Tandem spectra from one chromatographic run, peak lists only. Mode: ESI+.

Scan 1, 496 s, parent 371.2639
> 50 %	311.2942
10–50 %	180.9571, 184.0739, 198.9669, 216.9784, 264.2686, 312.2975, 362.2586, 371.2641
≤ 10 %	104.1064, 136.9313, 162.9450, 172.9497, 258.0422

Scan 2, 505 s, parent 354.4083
> 50 %	354.4070
10–50 %	184.0727, 264.2669
≤ 10 %	86.0956, 124.9983, 265.2677, 352.3934

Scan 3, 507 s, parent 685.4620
> 50 %	685.4619
10–50 %	184.0729
≤ 10 %	297.2770, 311.2919, 317.2063, 333.1996, 335.2144, 373.2316, 391.2418, 627.4368, 682.4334, 682.6353, 683.4456, 683.6481

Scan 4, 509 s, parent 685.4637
> 50 %	685.4633
10–50 %	184.0725
≤ 10 %	297.2771, 311.2927, 312.2926, 317.2066, 335.2199, 373.2336, 391.2500, 627.4413, 682.4307, 682.6335, 683.4409, 683.6363

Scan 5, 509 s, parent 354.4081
> 50 %	354.4081
10–50 %	184.0724, 264.2691
≤ 10 %	86.0942, 125.0000, 130.1588, 265.2697

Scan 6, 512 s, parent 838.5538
> 50 %	184.0723
10–50 %	655.4883, 656.4907, 777.4637, 779.4808, 836.5363, 838.5555
≤ 10 %	146.9816, 185.0754, 653.4725, 657.4967, 778.4719, 780.4824, 781.4880

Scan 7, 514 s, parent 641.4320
> 50 %	641.4328
≤ 10 %	184.0690, 283.2604, 371.2631, 389.2583, 638.4924, 639.3947

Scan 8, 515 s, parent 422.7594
> 50 %	367.1914
10–50 %	86.0973, 125.0004, 163.0139, 184.0732, 240.9167, 331.2153, 368.1978
≤ 10 %	166.0631, 321.1369, 369.2000, 385.2005, 419.2531, 421.2291

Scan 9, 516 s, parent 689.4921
> 50 %	184.0715, 689.4932
10–50 %	686.4642, 687.4732
≤ 10 %	185.0742, 353.2255, 409.2550, 685.4569

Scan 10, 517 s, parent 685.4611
> 50 %	685.4609
10–50 %	184.0719, 311.2946, 683.4449
≤ 10 %	283.2626, 297.2759, 312.2971, 317.2047, 333.1982, 335.2152, 373.2332, 391.2412, 682.6320, 683.6335

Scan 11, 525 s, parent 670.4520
> 50 %	670.4531
≤ 10 %	184.0710, 237.2191, 283.2612, 284.2645, 285.2391, 311.2552, 311.2945, 364.2718, 563.3732, 621.4109, 667.4569, 668.4490

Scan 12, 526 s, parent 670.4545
> 50 %	670.4529
≤ 10 %	117.0905, 184.0747, 279.2660, 283.2590, 285.2369, 311.2553, 311.2883, 339.2928, 389.2543, 533.4868, 667.4434, 668.4642, 668.6057

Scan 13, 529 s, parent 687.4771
> 50 %	687.4761
10–50 %	184.0723, 684.4495, 685.4581
≤ 10 %	125.0032, 311.2944, 312.2982, 319.2247, 333.2014, 335.2176, 349.1964, 389.2292, 391.2462, 683.4482

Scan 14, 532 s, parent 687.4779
> 50 %	685.4603, 687.4752
10–50 %	184.0712, 684.4481
≤ 10 %	319.2237, 333.1999, 349.1944, 409.2531, 685.3549

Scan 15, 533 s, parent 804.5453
> 50 %	184.0715
10–50 %	146.9804, 621.4805, 622.4835, 745.4727, 746.4765, 804.5452
≤ 10 %	86.0961, 185.0750, 599.4992

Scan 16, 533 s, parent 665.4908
> 50 %	665.4906
≤ 10 %	96.0851, 184.0710, 311.2948, 313.2736, 317.2046, 351.2073, 353.2271, 354.2291, 409.2537, 410.2623, 662.4037, 662.4449, 663.4689

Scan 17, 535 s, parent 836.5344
> 50 %	184.0714
10–50 %	653.4688, 654.4741, 777.4639, 778.4656, 836.5361
≤ 10 %	86.0965, 146.9806, 185.0743, 655.4833, 657.4999, 779.4756, 781.4929, 833.5776

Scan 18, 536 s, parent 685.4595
> 50 %	685.4596
10–50 %	683.4443
≤ 10 %	184.0716, 283.2615, 297.2777, 311.2932, 312.2932, 319.2235, 333.1964, 375.2482, 389.2263, 559.3489, 597.4037, 683.6325

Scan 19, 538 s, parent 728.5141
> 50 %	146.9803, 184.0713, 728.5141
10–50 %	523.4677, 524.4726, 545.4494, 546.4515, 669.4398, 670.4468
≤ 10 %	86.0959, 164.9900, 544.5005, 585.5193, 668.4936

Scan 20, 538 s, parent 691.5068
> 50 %	691.5045
10–50 %	184.0717, 688.4767, 689.4881
≤ 10 %	175.1316, 311.2912, 313.1956, 353.2281, 389.2487, 409.2535, 410.2551, 447.2893, 478.3202, 505.3380

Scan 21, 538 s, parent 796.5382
> 50 %	184.0712, 613.4744
10–50 %	146.9802, 614.4799, 737.4665, 738.4719, 794.5316, 795.0350, 796.5407
≤ 10 %	611.4589, 615.4854, 735.4559, 739.4764, 793.5513

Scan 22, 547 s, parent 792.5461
> 50 %	184.0712
10–50 %	146.9807, 611.4585, 651.5292, 735.4520
≤ 10 %	86.0958, 185.0753, 612.4603, 613.4728, 652.5328, 736.4555, 737.4622, 790.5619, 792.5460

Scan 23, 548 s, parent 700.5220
> 50 %	184.0715, 337.2698
10–50 %	311.2889, 312.2951, 338.2771, 697.6467
≤ 10 %	146.9812, 311.2564, 339.2806, 364.2575, 514.4547, 515.4579, 559.5024, 638.4447

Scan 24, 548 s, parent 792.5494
> 50 %	184.0712
10–50 %	146.9800, 611.4590, 651.5270, 735.4507
≤ 10 %	185.0744, 609.4767, 612.4604, 613.4749, 652.5304, 733.4693, 736.4545, 790.5611, 792.5468

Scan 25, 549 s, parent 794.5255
> 50 %	184.0709
10–50 %	146.9804, 611.4578, 651.5289, 735.4500, 794.5251
≤ 10 %	185.0744, 609.4778, 612.4613, 613.4730, 652.5305, 736.4526, 737.4633, 792.5428

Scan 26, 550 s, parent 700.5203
> 50 %	184.0710, 337.2699
10–50 %	311.2567, 311.2910, 312.2919, 338.2717, 514.4553
≤ 10 %	146.9788, 279.2659, 364.2557, 559.5048, 638.4461, 697.5155, 697.6484

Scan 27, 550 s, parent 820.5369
> 50 %	184.0710
10–50 %	637.4713, 761.4653, 818.5773, 820.5352
≤ 10 %	146.9803, 185.0731, 635.4579, 638.4774, 639.4880, 759.4501, 762.4636, 763.4781, 818.5258

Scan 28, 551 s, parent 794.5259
> 50 %	184.0711
10–50 %	146.9802, 611.4576, 612.4610, 651.5275, 735.4494, 794.5259
≤ 10 %	86.0954, 185.0744, 613.4695, 652.5298, 736.4537, 737.4612, 792.5428

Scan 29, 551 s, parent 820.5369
> 50 %	184.0709
10–50 %	146.9799, 637.4745, 761.4631, 820.5354
≤ 10 %	185.0735, 635.4597, 638.4777, 639.4868, 754.5278, 759.4496, 762.4669, 763.4762, 818.5776

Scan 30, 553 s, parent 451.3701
> 50 %	451.3709
10–50 %	395.3898

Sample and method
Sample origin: Mus musculus
Instrument: impact
Preparation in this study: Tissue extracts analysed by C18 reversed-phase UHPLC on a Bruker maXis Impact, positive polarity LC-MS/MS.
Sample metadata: method: C18 RP-UHPLC positive maXis Impact; material: vagina; treatment: GBS colonization
Accession: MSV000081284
